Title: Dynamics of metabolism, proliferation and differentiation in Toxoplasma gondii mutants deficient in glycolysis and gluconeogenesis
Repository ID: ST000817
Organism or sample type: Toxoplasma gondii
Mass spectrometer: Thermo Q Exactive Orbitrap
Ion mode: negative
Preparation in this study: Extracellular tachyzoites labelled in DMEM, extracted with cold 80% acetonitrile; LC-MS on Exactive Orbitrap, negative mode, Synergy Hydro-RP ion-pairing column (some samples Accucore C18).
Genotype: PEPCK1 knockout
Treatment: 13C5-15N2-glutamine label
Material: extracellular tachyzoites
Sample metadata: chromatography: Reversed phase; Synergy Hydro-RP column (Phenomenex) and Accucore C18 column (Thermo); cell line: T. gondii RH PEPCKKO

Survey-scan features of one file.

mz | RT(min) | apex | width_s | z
416.802 | 1.02 | 1.5e5 | 3 | -
302.856 | 1.02 | 1.3e5 | 2 | -
348.003 | 1.02 | 1.0e5 | 2 | -
546.696 | 1.02 | 9.7e4 | 3 | -
411.203 | 1.02 | 9.4e4 | 3 | -
536.914 | 1.02 | 3.3e5 | 9 | -
433.185 | 1.02 | 3.2e5 | 3 | -
412.808 | 1.02 | 2.7e5 | 3 | -
372.820 | 1.02 | 2.7e5 | 4 | -
404.776 | 1.02 | 2.7e5 | 5 | -
567.156 | 1.02 | 2.6e5 | 2 | -
370.823 | 1.02 | 2.5e5 | 4 | -
360.794 | 1.02 | 2.3e5 | 4 | -
420.750 | 1.02 | 2.2e5 | 3 | -
472.763 | 1.02 | 2.1e5 | 3 | -
622.872 | 1.02 | 2.0e5 | 2 | -
482.792 | 1.02 | 1.9e5 | 3 | -
564.913 | 1.02 | 1.8e5 | 4 | -
308.078 | 1.02 | 1.7e5 | 3 | -
478.709 | 1.02 | 1.7e5 | 1 | -
498.766 | 1.02 | 1.6e5 | 3 | -
594.873 | 1.02 | 1.6e5 | 5 | -
310.016 | 1.02 | 1.6e5 | 2 | -
496.769 | 1.02 | 1.5e5 | 3 | -
717.109 | 1.02 | 1.4e5 | 2 | -
484.790 | 1.02 | 1.4e5 | 2 | -
556.725 | 1.02 | 1.4e5 | 3 | -
474.761 | 1.02 | 1.4e5 | 4 | -
470.766 | 1.02 | 1.4e5 | 1 | -
120.927 | 1.02 | 1.3e5 | 4 | -
374.817 | 1.02 | 1.2e5 | 3 | -
490.735 | 1.02 | 1.2e5 | 3 | -
464.732 | 1.02 | 1.2e5 | 5 | -
461.924 | 1.02 | 1.2e5 | 4 | -
608.896 | 1.02 | 1.2e5 | 2 | -
366.038 | 1.02 | 1.2e5 | 2 | -
742.874 | 1.02 | 1.2e5 | 1 | -
174.107 | 1.02 | 1.0e5 | 5 | -
690.859 | 1.02 | 9.8e4 | 3 | -
486.741 | 1.02 | 9.4e4 | 2 | -
266.053 | 1.02 | 9.3e4 | 2 | -
566.911 | 1.02 | 8.5e4 | 2 | -
222.885 | 1.02 | 8.1e4 | 2 | -
841.214 | 1.03 | 2.9e5 | 2 | -
296.801 | 1.03 | 2.5e5 | 6 | -
213.085 | 1.03 | 2.5e5 | 3 | -
145.097 | 1.03 | 2.3e5 | 3 | -
234.848 | 1.03 | 2.0e5 | 4 | -
428.781 | 1.03 | 2.0e5 | 3 | -
664.857 | 1.03 | 1.7e5 | 3 | -
604.902 | 1.03 | 1.6e5 | 3 | -
282.824 | 1.03 | 1.4e5 | 8 | -
656.825 | 1.03 | 1.3e5 | 5 | -
630.904 | 1.03 | 1.2e5 | 3 | -
680.830 | 1.03 | 1.0e5 | 2 | -
351.951 | 1.03 | 9.8e4 | 3 | -
571.105 | 1.03 | 1.7e5 | 2 | -
498.923 | 1.03 | 1.4e5 | 5 | -
322.056 | 1.04 | 3.6e5 | 2 | -
362.791 | 1.04 | 3.0e5 | 4 | -
222.868 | 1.04 | 2.9e5 | 6 | -
323.050 | 1.04 | 2.8e5 | 2 | -
348.814 | 1.04 | 2.5e5 | 5 | -
352.762 | 1.04 | 2.3e5 | 4 | -
405.179 | 1.04 | 2.2e5 | 2 | -
381.009 | 1.04 | 2.2e5 | 3 | -
598.867 | 1.04 | 2.1e5 | 3 | -
562.917 | 1.04 | 2.1e5 | 3 | -
402.779 | 1.04 | 2.0e5 | 5 | -
438.810 | 1.04 | 2.0e5 | 3 | -
446.119 | 1.04 | 1.9e5 | 2 | -
462.735 | 1.04 | 1.8e5 | 2 | -
488.738 | 1.04 | 1.6e5 | 3 | -
136.006 | 1.04 | 1.6e5 | 2 | -
418.753 | 1.04 | 1.5e5 | 2 | -
422.747 | 1.04 | 1.4e5 | 4 | -
893.228 | 1.04 | 1.4e5 | 2 | -
393.936 | 1.04 | 1.4e5 | 5 | -
406.773 | 1.04 | 1.4e5 | 4 | -
219.056 | 1.04 | 1.3e5 | 3 | -
367.975 | 1.04 | 1.2e5 | 3 | -
432.776 | 1.04 | 1.1e5 | 3 | -
318.809 | 1.04 | 9.1e4 | 2 | -
320.806 | 1.04 | 9.0e4 | 3 | -
110.898 | 1.04 | 3.6e5 | 8 | -
494.929 | 1.04 | 3.2e5 | 5 | -
496.926 | 1.04 | 3.0e5 | 5 | -
430.779 | 1.04 | 2.3e5 | 3 | -
246.874 | 1.04 | 2.1e5 | 3 | -
236.845 | 1.04 | 2.0e5 | 5 | -
540.908 | 1.04 | 2.0e5 | 8 | -
212.020 | 1.04 | 1.3e5 | 3 | -
614.841 | 1.04 | 1.2e5 | 4 | -
395.933 | 1.04 | 1.2e5 | 5 | -
620.875 | 1.04 | 9.0e4 | 2 | -
284.968 | 1.04 | 7.8e4 | 4 | -
335.977 | 1.04 | 3.4e5 | 6 | -
438.967 | 1.04 | 3.2e5 | 5 | -
244.877 | 1.04 | 2.9e5 | 3 | -
552.888 | 1.04 | 2.3e5 | 5 | -
354.759 | 1.04 | 2.2e5 | 2 | -
337.975 | 1.04 | 2.2e5 | 6 | -
172.022 | 1.04 | 2.2e5 | 3 | -
414.143 | 1.04 | 2.0e5 | 3 | -
364.788 | 1.04 | 1.6e5 | 4 | -
422.000 | 1.04 | 1.6e5 | 5 | -
205.027 | 1.04 | 1.6e5 | 4 | -
359.943 | 1.04 | 1.5e5 | 4 | -
480.706 | 1.04 | 1.4e5 | 2 | -
496.115 | 1.04 | 1.3e5 | 1 | -
681.077 | 1.04 | 1.3e5 | 6 | -
232.026 | 1.04 | 1.3e5 | 2 | -
238.842 | 1.04 | 1.3e5 | 2 | -
301.985 | 1.04 | 1.2e5 | 2 | -
310.778 | 1.04 | 1.2e5 | 4 | -
209.027 | 1.04 | 1.2e5 | 5 | -
364.116 | 1.05 | 3.4e5 | 3 | -
394.105 | 1.05 | 2.9e5 | 2 | -
765.239 | 1.05 | 2.7e5 | 2 | -
299.988 | 1.05 | 2.7e5 | 5 | -
299.043 | 1.05 | 2.1e5 | 9 | -
612.843 | 1.05 | 1.8e5 | 5 | -
327.135 | 1.05 | 1.6e5 | 3 | -
556.882 | 1.05 | 1.3e5 | 5 | -
350.765 | 1.05 | 1.3e5 | 5 | -
263.097 | 1.05 | 9.7e4 | 2 | -
573.102 | 1.05 | 9.1e4 | 3 | -
334.791 | 1.05 | 2.1e5 | 7 | -
357.946 | 1.05 | 2.1e5 | 4 | -
502.871 | 1.05 | 1.5e5 | 4 | -
670.802 | 1.05 | 1.4e5 | 4 | -
468.680 | 1.05 | 1.1e5 | 4 | -
228.813 | 1.05 | 8.9e4 | 3 | -
712.786 | 1.05 | 8.3e4 | 1 | -
293.113 | 1.06 | 2.0e5 | 3 | -
430.935 | 1.06 | 1.9e5 | 7 | -
226.005 | 1.06 | 1.5e5 | 4 | -
276.937 | 1.06 | 1.3e5 | 6 | -
778.687 | 1.06 | 1.2e5 | 4 | -
454.703 | 1.06 | 1.2e5 | 4 | -
666.854 | 1.06 | 9.5e4 | 3 | -
176.009 | 1.06 | 3.1e5 | 3 | -
554.884 | 1.06 | 2.4e5 | 5 | -
307.930 | 1.06 | 1.8e5 | 6 | -
138.920 | 1.06 | 1.1e5 | 4 | -
372.977 | 1.06 | 1.1e5 | 3 | -
280.102 | 1.06 | 1.0e5 | 2 | -
460.738 | 1.06 | 9.8e4 | 3 | -
652.831 | 1.06 | 8.3e4 | 3 | -
528.882 | 1.07 | 3.4e5 | 6 | -
459.185 | 1.07 | 2.5e5 | 4 | -
586.840 | 1.07 | 1.8e5 | 4 | -
671.048 | 1.07 | 1.5e5 | 8 | -
523.169 | 1.07 | 1.4e5 | 3 | -
453.892 | 1.07 | 1.4e5 | 5 | -
415.905 | 1.07 | 1.3e5 | 4 | -
646.796 | 1.07 | 1.3e5 | 3 | -
249.971 | 1.07 | 1.3e5 | 4 | -
410.721 | 1.07 | 1.3e5 | 6 | -
412.718 | 1.07 | 1.2e5 | 3 | -
703.944 | 1.07 | 1.0e5 | 2 | -
718.732 | 1.07 | 9.0e4 | 3 | -
280.874 | 1.07 | 8.6e4 | 3 | -
117.018 | 1.07 | 8.1e4 | 3 | -
586.594 | 1.07 | 7.8e4 | 3 | -
618.789 | 1.07 | 7.5e4 | 2 | -
315.961 | 1.07 | 6.4e4 | 4 | -
336.788 | 1.07 | 3.5e5 | 9 | -
488.894 | 1.07 | 2.4e5 | 9 | -
365.888 | 1.07 | 2.0e5 | 5 | -
407.873 | 1.07 | 1.8e5 | 4 | -
470.677 | 1.07 | 1.3e5 | 4 | -
209.021 | 1.07 | 1.3e5 | 8 | -
339.141 | 1.07 | 1.3e5 | 2 | -
607.999 | 1.07 | 1.2e5 | 5 | -
285.961 | 1.07 | 1.2e5 | 3 | -
119.946 | 1.07 | 1.2e5 | 3 | -
224.819 | 1.07 | 1.2e5 | 5 | -
343.920 | 1.07 | 1.1e5 | 4 | -
501.822 | 1.07 | 1.1e5 | 2 | -
168.857 | 1.07 | 1.0e5 | 3 | -
230.997 | 1.07 | 9.9e4 | 4 | -
660.773 | 1.07 | 9.8e4 | 2 | -
332.899 | 1.07 | 8.8e4 | 3 | -
386.715 | 1.07 | 8.5e4 | 2 | -
645.985 | 1.07 | 8.2e4 | 3 | -
252.958 | 1.07 | 7.8e4 | 3 | -
544.856 | 1.08 | 2.2e5 | 6 | -
212.839 | 1.08 | 2.1e5 | 8 | -
225.992 | 1.08 | 2.0e5 | 5 | -
394.747 | 1.08 | 1.7e5 | 6 | -
209.014 | 1.08 | 1.5e5 | 5 | -
604.812 | 1.08 | 1.4e5 | 5 | -
720.729 | 1.08 | 1.4e5 | 3 | -
423.847 | 1.08 | 1.3e5 | 5 | -
452.706 | 1.08 | 1.3e5 | 5 | -
610.846 | 1.08 | 1.1e5 | 2 | -
702.758 | 1.08 | 1.1e5 | 3 | -
528.072 | 1.08 | 1.0e5 | 2 | -
231.003 | 1.08 | 1.0e5 | 3 | -
324.762 | 1.08 | 9.6e4 | 2 | -
253.009 | 1.08 | 9.5e4 | 4 | -
512.661 | 1.08 | 9.1e4 | 2 | -
511.851 | 1.08 | 9.1e4 | 2 | -
460.648 | 1.08 | 8.8e4 | 2 | -
334.896 | 1.08 | 8.4e4 | 2 | -
532.876 | 1.08 | 8.0e4 | 2 | -
762.713 | 1.08 | 7.5e4 | 4 | -
400.692 | 1.08 | 6.8e4 | 3 | -
282.778 | 1.08 | 3.3e5 | 10 | -
150.052 | 1.08 | 3.2e5 | 7 | -
196.061 | 1.08 | 2.9e5 | 2 | -
251.115 | 1.08 | 2.9e5 | 4 | -
151.075 | 1.08 | 2.9e5 | 5 | -
349.915 | 1.08 | 2.6e5 | 6 | -
209.081 | 1.08 | 2.3e5 | 10 | -
164.038 | 1.08 | 2.3e5 | 5 | -
305.933 | 1.08 | 2.3e5 | 7 | -
124.006 | 1.08 | 2.3e5 | 5 | -
165.039 | 1.08 | 2.2e5 | 3 | -
596.870 | 1.08 | 2.2e5 | 6 | -
217.029 | 1.08 | 2.0e5 | 4 | -
135.029 | 1.08 | 1.9e5 | 6 | -
338.785 | 1.08 | 1.9e5 | 9 | -
482.949 | 1.08 | 1.9e5 | 4 | -
363.892 | 1.08 | 1.8e5 | 4 | -
654.828 | 1.08 | 1.7e5 | 6 | -
283.105 | 1.08 | 1.6e5 | 3 | -
673.046 | 1.08 | 1.5e5 | 6 | -
550.040 | 1.08 | 1.5e5 | 5 | -
417.902 | 1.08 | 1.5e5 | 4 | -
397.121 | 1.08 | 1.5e5 | 2 | -
283.964 | 1.08 | 1.5e5 | 7 | -
396.744 | 1.08 | 1.5e5 | 4 | -
451.895 | 1.08 | 1.3e5 | 2 | -
644.799 | 1.08 | 1.2e5 | 2 | -
475.861 | 1.08 | 1.2e5 | 3 | -
189.087 | 1.08 | 1.2e5 | 1 | -
776.691 | 1.08 | 1.2e5 | 1 | -
566.014 | 1.08 | 1.1e5 | 2 | -
300.749 | 1.08 | 1.1e5 | 4 | -
689.019 | 1.08 | 1.1e5 | 4 | -
722.726 | 1.08 | 1.0e5 | 2 | -
471.926 | 1.08 | 9.8e4 | 3 | -
746.979 | 1.08 | 9.8e4 | 4 | -
780.684 | 1.08 | 9.6e4 | 4 | -
517.796 | 1.08 | 9.1e4 | 2 | -
131.070 | 1.08 | 7.5e4 | 3 | -
412.141 | 1.08 | 2.8e5 | 3 | -
372.146 | 1.08 | 2.5e5 | 2 | -
245.043 | 1.08 | 2.5e5 | 3 | -
250.089 | 1.08 | 2.4e5 | 3 | -
316.082 | 1.08 | 2.1e5 | 2 | -
588.837 | 1.08 | 1.4e5 | 3 | -
179.055 | 1.08 | 1.2e5 | 2 | -
349.091 | 1.08 | 1.0e5 | 2 | -
187.108 | 1.08 | 9.9e4 | 2 | -
584.844 | 1.08 | 9.8e4 | 2 | -
347.917 | 1.09 | 2.8e5 | 6 | -
272.795 | 1.09 | 2.5e5 | 10 | -
390.172 | 1.09 | 2.4e5 | 5 | -
530.879 | 1.09 | 2.2e5 | 5 | -
526.885 | 1.09 | 2.0e5 | 5 | -
731.004 | 1.09 | 1.7e5 | 4 | -
405.876 | 1.09 | 1.6e5 | 5 | -
602.815 | 1.09 | 1.6e5 | 5 | -
328.757 | 1.09 | 1.5e5 | 4 | -
542.859 | 1.09 | 1.4e5 | 7 | -
600.818 | 1.09 | 8.0e4 | 4 | -
503.819 | 1.09 | 7.4e4 | 2 | -
327.946 | 1.09 | 2.5e5 | 6 | -
325.949 | 1.09 | 2.4e5 | 6 | -
170.023 | 1.09 | 2.3e5 | 2 | -
470.098 | 1.09 | 2.2e5 | 5 | -
546.853 | 1.09 | 2.1e5 | 5 | -
326.760 | 1.09 | 1.7e5 | 4 | -
267.977 | 1.09 | 1.6e5 | 8 | -
208.934 | 1.09 | 1.3e5 | 4 | -
443.863 | 1.09 | 1.3e5 | 3 | -
341.922 | 1.09 | 9.4e4 | 5 | -
327.109 | 1.09 | 8.9e4 | 2 | -
459.837 | 1.09 | 8.5e4 | 2 | -
465.832 | 1.09 | 7.7e4 | 2 | 3
606.809 | 1.09 | 7.7e4 | 3 | -
281.054 | 1.10 | 2.6e5 | 2 | -
615.087 | 1.10 | 2.3e5 | 10 | -
269.974 | 1.10 | 1.3e5 | 8 | -
149.044 | 1.10 | 9.2e4 | 2 | -
409.871 | 1.10 | 8.5e4 | 2 | -
444.912 | 1.10 | 7.9e4 | 3 | -
352.783 | 1.10 | 7.2e4 | 2 | -
107.065 | 1.10 | 3.5e5 | 4 | -
484.900 | 1.10 | 3.4e5 | 9 | -
228.099 | 1.10 | 3.4e5 | 2 | -
239.016 | 1.10 | 3.3e5 | 8 | -
470.113 | 1.10 | 3.2e5 | 6 | -
114.055 | 1.10 | 3.2e5 | 2 | -
320.110 | 1.10 | 2.9e5 | 2 | -
259.047 | 1.10 | 2.9e5 | 2 | -
136.036 | 1.10 | 2.6e5 | 4 | -
197.970 | 1.10 | 2.1e5 | 8 | -
359.024 | 1.10 | 2.0e5 | 5 | -
327.026 | 1.10 | 1.9e5 | 3 | -
259.060 | 1.10 | 1.8e5 | 2 | -
530.927 | 1.10 | 1.6e5 | 2 | -
474.917 | 1.10 | 1.5e5 | 3 | -
493.159 | 1.10 | 1.5e5 | 3 | -
512.203 | 1.10 | 1.4e5 | 1 | -
267.110 | 1.10 | 1.3e5 | 2 | -
301.066 | 1.10 | 1.2e5 | 1 | -
151.025 | 1.10 | 1.2e5 | 2 | -
489.164 | 1.10 | 1.2e5 | 2 | -
344.731 | 1.10 | 1.1e5 | 6 | -
348.995 | 1.10 | 1.1e5 | 1 | -
472.110 | 1.10 | 1.0e5 | 3 | -
590.883 | 1.10 | 8.6e4 | 2 | -
271.052 | 1.11 | 3.2e5 | 2 | -
132.029 | 1.11 | 2.1e5 | 6 | -
194.082 | 1.11 | 2.1e5 | 2 | -
375.152 | 1.11 | 2.1e5 | 1 | -
234.075 | 1.11 | 2.0e5 | 2 | -
331.126 | 1.11 | 1.9e5 | 2 | -
312.078 | 1.11 | 1.8e5 | 2 | -
180.066 | 1.11 | 1.8e5 | 3 | -
303.063 | 1.11 | 1.7e5 | 2 | -
397.109 | 1.11 | 1.7e5 | 2 | -
412.110 | 1.11 | 1.6e5 | 2 | -
205.013 | 1.11 | 1.5e5 | 3 | -
226.996 | 1.11 | 1.4e5 | 3 | -
348.141 | 1.11 | 1.4e5 | 2 | -
297.070 | 1.11 | 1.1e5 | 2 | -
218.978 | 1.11 | 1.1e5 | 5 | -
159.010 | 1.11 | 1.0e5 | 2 | -
194.985 | 1.11 | 3.1e5 | 7 | -
357.002 | 1.11 | 3.0e5 | 9 | -
318.061 | 1.11 | 2.6e5 | 3 | -
207.030 | 1.11 | 2.4e5 | 2 | -
251.065 | 1.11 | 2.4e5 | 3 | -
263.044 | 1.11 | 2.3e5 | 3 | -
139.031 | 1.11 | 2.2e5 | 2 | -
361.136 | 1.11 | 2.2e5 | 3 | -
362.121 | 1.11 | 2.0e5 | 3 | -
323.039 | 1.11 | 1.8e5 | 2 | -
288.769 | 1.11 | 1.7e5 | 5 | -
219.087 | 1.11 | 1.6e5 | 1 | -
356.009 | 1.11 | 1.5e5 | 7 | -
162.027 | 1.11 | 1.4e5 | 2 | -
190.985 | 1.11 | 1.4e5 | 4 | -
226.816 | 1.11 | 1.3e5 | 8 | -
258.146 | 1.11 | 1.1e5 | 2 | -
400.969 | 1.11 | 1.1e5 | 1 | -
234.868 | 1.12 | 3.4e5 | 10 | -
309.024 | 1.12 | 3.2e5 | 3 | -
196.996 | 1.12 | 2.6e5 | 7 | -
321.028 | 1.12 | 2.5e5 | 3 | -
332.110 | 1.12 | 2.4e5 | 5 | -
492.082 | 1.12 | 2.3e5 | 5 | -
380.158 | 1.12 | 1.8e5 | 2 | -
293.034 | 1.12 | 1.7e5 | 3 | -
521.154 | 1.12 | 1.5e5 | 5 | -
289.039 | 1.12 | 1.3e5 | 2 | -
307.050 | 1.12 | 1.1e5 | 2 | -
395.013 | 1.12 | 9.9e4 | 2 | -
482.165 | 1.12 | 9.7e4 | 2 | -
341.013 | 1.12 | 3.5e5 | 5 | -
289.021 | 1.12 | 1.6e5 | 5 | -
631.061 | 1.12 | 1.3e5 | 3 | -
249.061 | 1.12 | 1.2e5 | 6 | -
262.070 | 1.12 | 6.5e4 | 2 | -
154.880 | 1.12 | 3.1e5 | 10 | -
333.047 | 1.12 | 2.4e5 | 7 | -
390.159 | 1.12 | 1.8e5 | 7 | -
248.090 | 1.12 | 6.4e4 | 3 | -
472.968 | 1.13 | 2.4e5 | 10 | -
105.037 | 1.13 | 2.3e5 | 4 | -
474.965 | 1.13 | 1.9e5 | 4 | -
329.023 | 1.13 | 1.3e5 | 4 | -
384.985 | 1.13 | 1.3e5 | 2 | -
265.080 | 1.13 | 1.3e5 | 4 | -
126.880 | 1.13 | 1.0e5 | 2 | -
303.054 | 1.13 | 9.6e4 | 1 | -
196.811 | 1.13 | 9.3e4 | 3 | -
343.010 | 1.13 | 9.3e4 | 2 | -
140.011 | 1.13 | 3.3e5 | 11 | -
301.057 | 1.13 | 2.5e5 | 3 | -
157.862 | 1.13 | 2.1e5 | 2 | -
312.095 | 1.13 | 1.8e5 | 4 | -
629.063 | 1.13 | 1.4e5 | 7 | -
401.146 | 1.13 | 1.4e5 | 2 | -
623.118 | 1.13 | 1.3e5 | 5 | -
355.029 | 1.13 | 1.1e5 | 5 | -
351.959 | 1.13 | 1.1e5 | 2 | -
218.080 | 1.13 | 1.0e5 | 4 | -
565.160 | 1.14 | 1.9e5 | 2 | -
469.198 | 1.14 | 1.6e5 | 4 | -
129.031 | 1.14 | 1.6e5 | 6 | -
294.824 | 1.14 | 1.2e5 | 3 | -
363.892 | 1.14 | 7.9e4 | 1 | -
394.130 | 1.14 | 1.8e5 | 4 | -
313.065 | 1.14 | 1.7e5 | 2 | -
